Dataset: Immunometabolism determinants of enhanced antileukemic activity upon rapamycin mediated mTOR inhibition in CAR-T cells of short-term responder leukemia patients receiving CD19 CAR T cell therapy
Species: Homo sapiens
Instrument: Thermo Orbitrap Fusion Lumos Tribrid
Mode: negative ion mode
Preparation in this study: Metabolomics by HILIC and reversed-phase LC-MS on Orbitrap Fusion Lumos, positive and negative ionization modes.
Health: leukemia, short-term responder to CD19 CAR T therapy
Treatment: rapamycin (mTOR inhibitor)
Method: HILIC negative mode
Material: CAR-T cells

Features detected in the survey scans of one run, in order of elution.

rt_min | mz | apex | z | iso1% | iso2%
1.20 | 790.5402 | 3.6e5 | 1 | 46 | -
1.20 | 463.3279 | 3.2e5 | - | - | -
1.20 | 778.5727 | 2.8e5 | 1 | 43 | -
1.20 | 772.5290 | 2.7e5 | - | - | -
1.20 | 195.0449 | 2.7e5 | - | - | -
1.20 | 736.5289 | 2.1e5 | 1 | 45 | -
1.20 | 234.9759 | 1.8e5 | - | - | -
1.20 | 462.1356 | 1.6e5 | - | - | -
1.20 | 504.3909 | 1.4e5 | - | - | -
1.20 | 305.1605 | 1.2e5 | - | - | -
1.20 | 167.0202 | 1.2e5 | - | - | -
1.20 | 240.9696 | 1.0e5 | - | - | -
1.20 | 237.0170 | 7.2e4 | - | - | -
1.20 | 198.1136 | 7.0e4 | - | - | -
1.20 | 245.1393 | 6.9e4 | - | - | -
1.21 | 742.5402 | 3.2e5 | 1 | 55 | -
1.21 | 700.5296 | 2.9e5 | 1 | 44 | -
1.21 | 764.5241 | 2.4e5 | 1 | 51 | -
1.21 | 716.5241 | 2.2e5 | 1 | 45 | -
1.21 | 217.0030 | 1.4e5 | - | - | -
1.21 | 267.0905 | 1.2e5 | - | - | -
1.21 | 472.9710 | 9.7e4 | - | - | -
1.21 | 728.5595 | 8.8e4 | - | - | -
1.21 | 738.5082 | 7.9e4 | - | - | -
1.21 | 666.4511 | 7.8e4 | - | - | -
1.21 | 201.0256 | 7.5e4 | - | - | -
1.21 | 236.9712 | 6.6e4 | - | - | -
1.21 | 720.4980 | 5.5e4 | - | - | -
1.22 | 158.9103 | 3.6e5 | - | - | -
1.22 | 265.0748 | 1.1e5 | - | - | -
1.22 | 166.0986 | 4.5e4 | - | - | -
1.23 | 348.9744 | 1.8e5 | - | - | -
1.23 | 124.1219 | 7.2e4 | - | - | -
1.23 | 130.9290 | 5.6e4 | - | - | -
1.23 | 242.9602 | 5.5e4 | - | - | -
1.23 | 110.0248 | 5.2e4 | - | - | -
1.23 | 257.9836 | 4.5e4 | - | - | -
1.23 | 239.9703 | 4.1e4 | - | - | -
1.24 | 142.9442 | 2.3e5 | - | - | -
1.24 | 474.9643 | 1.0e5 | - | - | -
1.24 | 215.0146 | 5.5e4 | - | - | -
1.25 | 271.9630 | 1.9e5 | - | - | -
1.25 | 273.9785 | 1.4e5 | - | - | -
1.25 | 114.9205 | 6.5e4 | - | - | -
1.25 | 136.8629 | 5.8e4 | - | - | -
1.26 | 123.9021 | 2.8e5 | - | - | -
1.26 | 136.8917 | 2.4e5 | - | - | -
1.26 | 113.9263 | 1.2e5 | - | - | -
1.26 | 125.9000 | 1.0e5 | - | - | -
1.26 | 432.9536 | 9.4e4 | - | - | -
1.26 | 223.7983 | 7.0e4 | - | - | -
1.26 | 225.7960 | 5.0e4 | - | - | -
1.27 | 147.9466 | 1.2e5 | - | - | -
1.28 | 154.0986 | 3.2e5 | 1 | 9 | -
1.28 | 98.9392 | 3.0e5 | - | - | -
1.28 | 116.9209 | 2.7e5 | - | - | -
1.28 | 128.9498 | 2.1e5 | - | - | -
1.28 | 135.8948 | 9.5e4 | - | - | -
1.28 | 687.5455 | 7.8e4 | 1 | 58 | -
1.28 | 272.9691 | 6.9e4 | - | - | -
1.28 | 117.9191 | 6.6e4 | - | - | -
1.28 | 789.6134 | 5.7e4 | - | - | -
1.28 | 149.9447 | 5.6e4 | - | - | -
1.28 | 359.9249 | 5.5e4 | - | - | -
1.28 | 200.8588 | 4.6e4 | - | - | -
1.29 | 102.9320 | 1.5e5 | - | - | -
1.29 | 369.9973 | 8.9e4 | - | - | -
1.29 | 114.9205 | 6.7e4 | - | - | -
1.29 | 244.9759 | 5.5e4 | - | - | -
1.29 | 103.9567 | 5.2e4 | - | - | -
1.29 | 764.5556 | 4.3e4 | - | - | -
1.29 | 747.5667 | 4.1e4 | - | - | -
1.30 | 290.9686 | 4.5e5 | 1 | 15 | -
1.30 | 259.9993 | 2.9e5 | - | - | -
1.31 | 133.9236 | 1.3e5 | - | - | -
1.31 | 131.9475 | 6.3e4 | - | - | -
1.31 | 448.1379 | 4.9e4 | - | - | -
1.31 | 90.0278 | 4.7e4 | - | - | -
1.31 | 212.9109 | 4.6e4 | - | - | -
1.31 | 102.9379 | 4.5e4 | - | - | -
1.32 | 263.9498 | 4.4e5 | - | - | -
1.32 | 263.9399 | 4.1e5 | 1 | 18 | -
1.32 | 327.2330 | 7.8e4 | - | - | -
1.32 | 323.9612 | 7.7e4 | - | - | -
1.32 | 121.0139 | 7.4e4 | - | - | -
1.32 | 484.9998 | 5.0e4 | - | - | -
1.33 | 116.9219 | 2.3e5 | - | - | -
1.33 | 248.0801 | 1.7e5 | 2 | 31 | -
1.33 | 265.9469 | 1.4e5 | - | - | -
1.33 | 288.0093 | 1.2e5 | - | - | -
1.33 | 305.9867 | 6.4e4 | - | - | -
1.33 | 120.0204 | 5.9e4 | - | - | -
1.33 | 114.9206 | 5.3e4 | - | - | -
1.34 | 169.0174 | 1.8e5 | - | - | -
1.34 | 197.0042 | 4.6e4 | - | - | -
1.34 | 254.9611 | 4.3e4 | - | - | -
1.35 | 196.9944 | 1.9e5 | - | - | -
1.35 | 120.0166 | 9.6e4 | - | - | -
1.35 | 221.0307 | 9.5e4 | - | - | -
1.35 | 417.2110 | 8.8e4 | - | - | -
1.35 | 197.0932 | 5.9e4 | - | - | -
1.35 | 242.1035 | 5.2e4 | - | - | -
1.35 | 791.5431 | 4.9e4 | - | - | -
1.35 | 174.9541 | 4.2e4 | - | - | -
1.36 | 232.9247 | 1.6e5 | - | - | -
1.36 | 242.9947 | 1.2e5 | - | - | -
1.36 | 256.9611 | 1.0e5 | - | - | -
1.36 | 108.9963 | 7.7e4 | - | - | -
1.36 | 232.9791 | 5.6e4 | - | - | -
1.36 | 407.1879 | 4.9e4 | - | - | -
1.36 | 144.0666 | 4.9e4 | - | - | -
1.36 | 109.0408 | 4.6e4 | - | - | -
1.36 | 264.9506 | 4.4e4 | - | - | -
1.36 | 393.1721 | 4.4e4 | - | - | -
1.37 | 172.9579 | 3.2e5 | - | - | -
1.37 | 764.5244 | 1.4e5 | 1 | 50 | -
1.37 | 786.5089 | 9.2e4 | - | - | -
1.37 | 154.9474 | 7.6e4 | - | - | -
1.37 | 738.5093 | 5.6e4 | - | - | -
1.37 | 396.2783 | 4.9e4 | - | - | -
1.37 | 183.0119 | 4.9e4 | - | - | -
1.37 | 173.9575 | 4.3e4 | - | - | -
1.38 | 788.5238 | 1.3e5 | 1 | 41 | -
1.38 | 762.5093 | 7.7e4 | - | - | -
1.38 | 641.5730 | 6.9e4 | - | - | -
1.38 | 112.0042 | 6.1e4 | - | - | -
1.39 | 199.0071 | 2.7e5 | 1 | 12 | -
1.39 | 114.9363 | 1.2e5 | - | - | -
1.39 | 171.0776 | 1.1e5 | - | - | -
1.39 | 381.3739 | 6.1e4 | - | - | -
1.40 | 236.0963 | 2.7e5 | - | - | -
1.40 | 116.9333 | 1.2e5 | - | - | -
1.40 | 118.9183 | 7.4e4 | - | - | -
1.40 | 283.1377 | 6.1e4 | - | - | -
1.40 | 80.9169 | 5.7e4 | - | - | -
1.40 | 221.8005 | 5.1e4 | - | - | -
1.40 | 185.0278 | 5.0e4 | - | - | -
1.41 | 112.9902 | 2.2e5 | - | - | -
1.41 | 242.0130 | 1.7e5 | - | - | -
1.41 | 156.0014 | 1.3e5 | - | - | -
1.41 | 110.9759 | 1.0e5 | - | - | -
1.41 | 613.5420 | 6.8e4 | - | - | -
1.41 | 255.2475 | 6.0e4 | - | - | -
1.41 | 325.3113 | 5.3e4 | - | - | -
1.41 | 267.2331 | 4.5e4 | - | - | -
1.41 | 116.9327 | 4.5e4 | - | - | -
1.42 | 82.9542 | 3.7e5 | - | - | -
1.42 | 287.9793 | 3.2e5 | - | - | -
1.42 | 84.9512 | 1.4e5 | - | - | -
1.42 | 112.9818 | 1.1e5 | - | - | -
1.42 | 255.0876 | 9.8e4 | - | - | -
1.42 | 166.0146 | 5.6e4 | - | - | -
1.42 | 172.1061 | 4.8e4 | - | - | -
1.43 | 199.1704 | 1.1e5 | - | - | -
1.43 | 323.1688 | 8.3e4 | - | - | -
1.43 | 339.1637 | 7.4e4 | - | - | -
1.43 | 269.1216 | 7.1e4 | - | - | -
1.43 | 467.3147 | 6.4e4 | - | - | -
1.43 | 227.0384 | 5.0e4 | - | - | -
1.43 | 180.0378 | 4.8e4 | - | - | -
1.43 | 114.9206 | 4.6e4 | - | - | -
1.43 | 491.3591 | 3.1e5 | 1 | 26 | -
1.43 | 214.9881 | 7.3e4 | - | - | -
1.43 | 180.0337 | 6.8e4 | - | - | -
1.43 | 240.0361 | 4.7e4 | - | - | -
1.43 | 309.1532 | 4.3e4 | - | - | -
1.45 | 255.1967 | 2.3e5 | 1 | 17 | -
1.45 | 160.9372 | 1.7e5 | - | - | -
1.45 | 143.9915 | 9.1e4 | - | - | -
1.45 | 287.9697 | 8.1e4 | - | - | -
1.45 | 653.3022 | 6.4e4 | - | - | -
1.45 | 242.0070 | 4.7e4 | - | - | -
1.46 | 146.9660 | 1.7e5 | - | - | -
1.46 | 161.9137 | 1.2e5 | - | - | -
1.46 | 119.9470 | 4.7e4 | - | - | -
1.46 | 671.2688 | 4.2e4 | - | - | -
1.47 | 405.2680 | 1.1e5 | - | - | -
1.47 | 411.2389 | 6.9e4 | - | - | -
1.48 | 241.1810 | 3.0e5 | - | - | -
1.48 | 171.0122 | 1.2e5 | - | - | -
1.48 | 222.0772 | 5.0e4 | - | - | -
1.48 | 325.1483 | 4.9e4 | - | - | -
1.49 | 257.1759 | 1.5e5 | - | - | -
1.49 | 226.1449 | 1.2e5 | - | - | -
1.49 | 240.9696 | 4.9e4 | - | - | -
1.49 | 325.2748 | 4.6e4 | - | - | -
1.49 | 463.3280 | 4.4e4 | - | - | -
1.50 | 227.1653 | 3.8e5 | 1 | 13 | -
1.50 | 180.9568 | 2.2e5 | - | - | -
1.50 | 129.0306 | 9.1e4 | - | - | -
1.50 | 182.9550 | 8.3e4 | - | - | -
1.50 | 116.9725 | 8.1e4 | - | - | -
1.50 | 223.7983 | 7.9e4 | - | - | -
1.50 | 136.9670 | 6.7e4 | - | - | -
1.50 | 136.8629 | 6.0e4 | - | - | -
1.50 | 221.8005 | 5.9e4 | - | - | -
1.50 | 121.0295 | 5.1e5 | - | - | -
1.50 | 104.0100 | 1.1e5 | - | - | -
1.50 | 288.0239 | 9.1e4 | - | - | -
1.50 | 131.0350 | 8.7e4 | - | - | -
1.50 | 287.9588 | 6.0e4 | - | - | -
1.51 | 365.2674 | 2.8e5 | - | - | -
1.51 | 249.1497 | 2.0e5 | - | - | -
1.51 | 452.4112 | 1.2e5 | 1 | 29 | -
1.51 | 122.9758 | 1.2e5 | - | - | -
1.51 | 213.0227 | 8.9e4 | - | - | -
1.51 | 128.0354 | 7.3e4 | - | - | -
1.51 | 331.2127 | 7.0e4 | - | - | -
1.51 | 311.2592 | 6.0e4 | - | - | -
1.51 | 88.9881 | 5.9e4 | - | - | -
1.51 | 130.9573 | 5.6e4 | - | - | -
1.51 | 79.9574 | 5.4e4 | - | - | -
1.51 | 86.0248 | 4.4e4 | - | - | -
1.51 | 194.9058 | 4.4e4 | - | - | -
1.52 | 136.9912 | 1.3e5 | - | - | -
1.52 | 173.0042 | 8.9e4 | - | - | -
1.52 | 116.0353 | 4.5e4 | - | - | -
1.52 | 244.0131 | 4.3e4 | - | - | -
1.53 | 99.0201 | 3.3e5 | - | - | -
1.53 | 265.1478 | 3.1e5 | 1 | 16 | -
1.53 | 121.0444 | 2.0e5 | - | - | -
1.53 | 285.2436 | 1.5e5 | - | - | -
1.53 | 76.9701 | 1.4e5 | - | - | -
1.53 | 317.1970 | 8.7e4 | - | - | -
1.53 | 303.1813 | 8.6e4 | - | - | -
1.53 | 204.9731 | 6.3e4 | - | - | -
1.53 | 180.0416 | 5.8e4 | - | - | -
1.53 | 246.9844 | 5.6e4 | - | - | -
1.53 | 166.0443 | 5.5e4 | - | - | -
1.53 | 215.0513 | 4.8e4 | - | - | -
1.53 | 257.1030 | 4.4e4 | - | - | -
1.54 | 311.2956 | 3.0e5 | 1 | 24 | -
1.54 | 337.2362 | 1.9e5 | - | - | -
1.54 | 228.9808 | 1.7e5 | - | - | -
1.54 | 113.9943 | 1.7e5 | - | - | -
1.54 | 112.0154 | 1.5e5 | - | - | -
1.54 | 296.9815 | 1.2e5 | - | - | -
1.54 | 367.3582 | 9.1e4 | - | - | -
1.54 | 237.0915 | 8.6e4 | - | - | -
1.54 | 339.3269 | 7.7e4 | - | - | -
1.54 | 424.3799 | 6.5e4 | - | - | -
1.54 | 421.2991 | 6.2e4 | - | - | -
1.54 | 185.9624 | 5.9e4 | - | - | -
1.54 | 395.3895 | 4.4e4 | - | - | -
1.54 | 268.1304 | 4.2e4 | - | - | -
1.54 | 485.0001 | 4.1e4 | - | - | -
1.54 | 160.0615 | 4.1e4 | - | - | -
1.55 | 281.2487 | 3.6e5 | 1 | 22 | 30
1.55 | 241.9963 | 3.3e5 | 2 | 24 | -
1.55 | 235.1214 | 2.9e5 | - | - | -
1.55 | 132.9918 | 1.8e5 | - | - | -
1.55 | 112.9901 | 1.7e5 | - | - | -
1.55 | 242.9947 | 1.4e5 | - | - | -
1.55 | 333.1111 | 1.1e5 | - | - | -
1.55 | 135.9710 | 9.3e4 | - | - | -
1.55 | 156.9985 | 9.1e4 | - | - | -
1.55 | 223.1340 | 9.0e4 | - | - | -
1.55 | 295.2277 | 8.4e4 | - | - | -
1.55 | 98.9491 | 7.9e4 | - | - | -
1.55 | 88.0040 | 6.8e4 | - | - | -
1.55 | 278.9873 | 6.8e4 | - | - | -
1.55 | 185.1547 | 5.9e4 | - | - | -
1.55 | 139.0150 | 5.8e4 | - | - | -
1.55 | 403.2888 | 5.5e4 | - | - | -
1.55 | 149.9448 | 5.0e4 | - | - | -
1.55 | 267.2331 | 4.7e4 | - | - | -
1.55 | 353.3426 | 4.4e4 | - | - | -
1.55 | 357.2647 | 4.4e4 | - | - | -
1.55 | 133.0507 | 4.1e4 | - | - | -
1.55 | 341.2335 | 4.1e4 | - | - | -
1.56 | 269.2486 | 5.1e5 | 1 | 18 | -
1.56 | 379.2521 | 4.0e5 | 1 | 21 | -
1.56 | 227.9732 | 2.8e5 | - | - | -
1.56 | 248.9733 | 2.6e5 | - | - | -
1.56 | 351.2208 | 2.4e5 | 1 | 16 | 34
1.56 | 114.9363 | 2.4e5 | - | - | -
1.56 | 288.9885 | 2.3e5 | - | - | -
1.56 | 328.1684 | 1.3e5 | - | - | -
1.56 | 157.1235 | 1.2e5 | - | - | -
1.56 | 112.9815 | 1.1e5 | - | - | -
1.56 | 71.9985 | 9.6e4 | - | - | -
1.56 | 143.1078 | 8.0e4 | - | - | -
1.56 | 143.0351 | 7.9e4 | - | - | -
1.56 | 88.0151 | 7.1e4 | - | - | -
1.56 | 329.2335 | 7.0e4 | - | - | -
1.56 | 111.0453 | 6.4e4 | - | - | -
1.56 | 96.9602 | 6.0e4 | - | - | -
1.56 | 302.0098 | 5.3e4 | - | - | -
1.56 | 260.9967 | 5.2e4 | - | - | -
1.56 | 299.0439 | 5.2e4 | - | - | -
1.56 | 125.9001 | 5.0e4 | - | - | -
1.56 | 168.0302 | 4.8e4 | - | - | -
1.56 | 308.1870 | 4.7e4 | - | - | -
1.56 | 208.9843 | 4.7e4 | - | - | -
1.56 | 126.0561 | 4.7e4 | - | - | -
1.56 | 289.1654 | 4.5e4 | - | - | -
1.56 | 789.5276 | 4.4e4 | - | - | -
1.56 | 163.0612 | 4.4e4 | - | - | -
1.56 | 80.9169 | 4.1e4 | - | - | -
1.57 | 257.2122 | 2.5e5 | - | - | -
1.57 | 241.2174 | 1.9e5 | - | - | -
1.57 | 127.0401 | 1.5e5 | - | - | -
1.57 | 166.9937 | 1.3e5 | - | - | -
1.57 | 211.1340 | 1.1e5 | - | - | -
1.57 | 203.9731 | 1.1e5 | - | - | -
1.57 | 129.0922 | 8.4e4 | - | - | -
1.57 | 146.0248 | 8.1e4 | - | - | -
1.57 | 171.1390 | 8.1e4 | - | - | -
1.57 | 337.3113 | 7.2e4 | - | - | -
1.57 | 207.1390 | 7.1e4 | - | - | -
1.57 | 253.2174 | 6.9e4 | - | - | -
1.57 | 279.2330 | 6.3e4 | - | - | -
1.57 | 275.1653 | 6.1e4 | - | - | -
1.57 | 83.0503 | 5.4e4 | - | - | -
1.57 | 149.0245 | 5.1e4 | - | - | -
1.57 | 119.9761 | 4.6e4 | - | - | -
1.57 | 274.1814 | 4.6e4 | - | - | -
1.57 | 411.3480 | 4.5e4 | - | - | -
1.57 | 278.1762 | 4.5e4 | - | - | -
1.57 | 239.1655 | 4.4e4 | - | - | -
1.57 | 325.3114 | 4.3e4 | - | - | -
1.58 | 311.2229 | 3.5e5 | 1 | 21 | -
1.58 | 299.0264 | 2.7e5 | - | - | -
1.58 | 249.1861 | 2.6e5 | - | - | -
1.58 | 193.1598 | 2.5e5 | - | - | -
1.58 | 191.1078 | 1.3e5 | - | - | -
1.58 | 269.1759 | 1.3e5 | - | - | -
1.58 | 179.0714 | 1.2e5 | - | - | -
1.58 | 241.1082 | 1.2e5 | - | - | -
1.58 | 346.2600 | 1.1e5 | - | - | -
1.58 | 93.0014 | 9.1e4 | - | - | -
1.58 | 325.2021 | 8.6e4 | - | - | -
1.58 | 213.1860 | 8.4e4 | - | - | -
1.58 | 151.0401 | 7.6e4 | - | - | -
1.58 | 234.1500 | 7.4e4 | - | - | -
1.58 | 247.1703 | 7.3e4 | - | - | -
1.58 | 369.3012 | 7.1e4 | - | - | -
1.58 | 297.1705 | 6.3e4 | - | - | -
1.58 | 297.2071 | 6.1e4 | - | - | -
1.58 | 355.1953 | 6.1e4 | - | - | -
1.58 | 241.0390 | 6.1e4 | - | - | -
1.58 | 237.1497 | 6.0e4 | - | - | -
1.58 | 112.0405 | 5.8e4 | - | - | -
1.58 | 150.0020 | 5.5e4 | - | - | -
1.58 | 339.2906 | 5.0e4 | - | - | -
1.58 | 225.1132 | 4.5e4 | - | - | -
1.59 | 201.9575 | 4.2e5 | - | - | -
1.59 | 241.1446 | 2.9e5 | - | - | -
1.59 | 243.1966 | 2.7e5 | - | - | -
1.59 | 352.2130 | 2.6e5 | 1 | 32 | -
1.59 | 290.1760 | 2.3e5 | 1 | 26 | -
1.59 | 310.2024 | 2.3e5 | - | - | -
1.59 | 313.2385 | 2.3e5 | - | - | -
1.59 | 283.1918 | 1.9e5 | - | - | -
1.59 | 98.0248 | 1.9e5 | - | - | -
1.59 | 155.0714 | 1.7e5 | - | - | -
1.59 | 292.1917 | 1.5e5 | - | - | -
1.59 | 99.0452 | 1.2e5 | - | - | -
1.59 | 206.1550 | 1.2e5 | - | - | -
1.59 | 489.2133 | 1.2e5 | - | - | -
1.59 | 113.0608 | 1.0e5 | - | - | -
1.59 | 786.5089 | 8.6e4 | - | - | -
1.59 | 788.5238 | 8.5e4 | - | - | -
1.59 | 197.1184 | 8.3e4 | - | - | -
1.59 | 279.1610 | 7.6e4 | - | - | -
1.59 | 319.2307 | 7.3e4 | - | - | -
1.59 | 295.1549 | 7.0e4 | - | - | -
1.59 | 165.0557 | 6.4e4 | - | - | -
1.59 | 329.1523 | 5.9e4 | - | - | -
1.59 | 313.2748 | 5.7e4 | - | - | -
1.59 | 221.0820 | 5.6e4 | - | - | -
1.59 | 299.1865 | 5.4e4 | - | - | -
1.59 | 417.2115 | 5.0e4 | - | - | -
1.59 | 265.1810 | 4.8e4 | - | - | -
1.59 | 271.1553 | 4.7e4 | - | - | -
1.59 | 251.1653 | 4.6e4 | - | - | -
1.59 | 273.9785 | 4.4e4 | - | - | -
1.59 | 285.1710 | 4.3e4 | - | - | -
1.59 | 238.1450 | 4.3e4 | - | - | -
1.59 | 263.1653 | 4.2e4 | - | - | -
1.60 | 115.0765 | 2.2e5 | - | - | -
1.60 | 375.1790 | 9.8e4 | - | - | -
1.60 | 281.0597 | 9.6e4 | - | - | -
1.60 | 764.5240 | 9.3e4 | 1 | 52 | -
1.60 | 196.0526 | 8.5e4 | - | - | -
1.60 | 268.0893 | 6.9e4 | - | - | -
1.60 | 333.1557 | 6.7e4 | - | - | -
1.60 | 327.2542 | 6.3e4 | - | - | -
1.60 | 288.0295 | 5.4e4 | - | - | -
1.60 | 283.9633 | 4.7e4 | - | - | -
1.61 | 291.9886 | 2.8e5 | - | - | -
1.61 | 227.1290 | 2.4e5 | - | - | -
1.61 | 71.0139 | 9.6e4 | - | - | -
1.61 | 378.1536 | 8.5e4 | - | - | -
1.61 | 407.1687 | 7.5e4 | - | - | -
1.61 | 790.5388 | 5.7e4 | - | - | -
1.61 | 281.1760 | 4.2e4 | - | - | -
1.62 | 740.5247 | 5.0e5 | 1 | 50 | 16
1.62 | 220.1469 | 3.5e5 | - | - | -
1.62 | 291.1998 | 2.3e5 | 1 | 19 | -
